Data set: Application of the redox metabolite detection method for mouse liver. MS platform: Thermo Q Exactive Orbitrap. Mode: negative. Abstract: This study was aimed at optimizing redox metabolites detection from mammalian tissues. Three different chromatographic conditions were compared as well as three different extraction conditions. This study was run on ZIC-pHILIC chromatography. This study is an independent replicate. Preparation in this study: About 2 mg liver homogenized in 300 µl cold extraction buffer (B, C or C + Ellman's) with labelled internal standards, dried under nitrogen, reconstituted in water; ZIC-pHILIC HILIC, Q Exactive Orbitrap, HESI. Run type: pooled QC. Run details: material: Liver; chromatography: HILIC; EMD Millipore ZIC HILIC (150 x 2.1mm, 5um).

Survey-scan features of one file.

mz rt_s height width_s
127.897 110 2.5e4 15
464.991 110 2.2e4 16
435.958 110 2.2e4 6
432.222 110 1.9e4 6
230.986 110 1.7e4 3
96.398 110 1.7e4 6
635.482 112 2.1e4 12
892.576 112 1.4e5 18
714.511 112 9.7e4 18
790.542 112 7.8e4 15
864.545 112 7.5e4 16
736.495 112 6.4e4 12
277.217 112 6.2e4 9
301.217 112 5.6e4 12
890.560 112 4.8e4 16
93.621 112 3.8e4 16
96.287 112 3.8e4 18
307.264 112 3.5e4 15
149.010 112 2.7e4 19
162.092 112 2.4e4 6
96.399 112 2.2e4 10
153.992 112 2.0e4 34
241.056 112 2.0e4 7
93.732 112 1.9e4 13
331.265 112 1.9e4 9
109.041 112 1.8e4 10
271.228 112 1.8e4 4
671.468 113 8.7e4 15
698.490 113 5.6e4 12
673.485 113 4.0e4 15
283.256 113 3.3e4 18
894.591 113 1.4e5 21
792.545 113 1.4e5 18
871.595 113 1.4e5 18
767.548 113 1.1e5 19
740.524 113 7.7e4 18
242.013 113 7.6e4 10
313.078 113 6.2e4 15
328.237 113 6.2e4 10
699.500 113 4.1e4 16
695.469 113 3.8e4 15
721.482 113 3.7e4 10
780.558 113 3.6e4 15
719.468 113 3.4e4 13
93.619 113 3.2e4 16
96.285 113 2.9e4 18
285.222 113 2.5e4 6
832.574 113 2.4e4 7
255.247 113 2.3e4 10
221.155 113 2.1e4 13
250.152 113 2.0e4 12
257.240 115 5.2e4 18
333.014 115 1.1e5 9
822.581 115 8.8e4 24
697.484 115 7.2e4 18
756.560 115 5.8e4 18
672.471 115 3.2e4 18
197.155 115 2.6e4 81
96.970 115 2.6e4 15
105.056 115 2.4e4 9
390.240 115 2.4e4 7
275.008 115 1.9e4 3
255.219 115 1.9e4 7
253.181 115 1.9e4 6
318.998 116 8.1e4 7
123.902 116 1.2e5 158
350.975 116 1.1e5 10
306.985 116 5.1e4 12
265.157 116 4.5e4 9
227.997 116 3.8e4 9
419.257 116 2.4e4 4
194.869 116 2.2e4 6
77.970 116 1.8e4 6
347.035 118 2.3e4 9
223.028 118 1.0e5 22
763.566 118 8.6e4 21
377.070 118 6.2e4 7
213.143 118 2.9e4 51
123.045 118 2.8e4 7
163.077 118 2.5e4 44
524.299 118 2.5e4 10
96.009 118 2.2e4 19
206.163 118 2.1e4 16
393.192 118 1.9e4 4
291.160 118 1.6e4 28
291.003 118 1.6e4 7
619.292 119 9.1e4 12
373.260 119 6.9e4 7
872.603 119 6.8e4 28
385.223 119 6.6e4 7
794.559 119 6.1e4 28
283.256 119 3.9e4 23
136.974 119 2.5e4 30
123.056 119 2.2e4 7
240.059 119 2.1e4 6
179.056 119 2.1e4 18
116.072 119 2.1e4 6
213.015 119 2.0e4 10
371.244 119 1.8e4 9
236.125 119 1.8e4 5
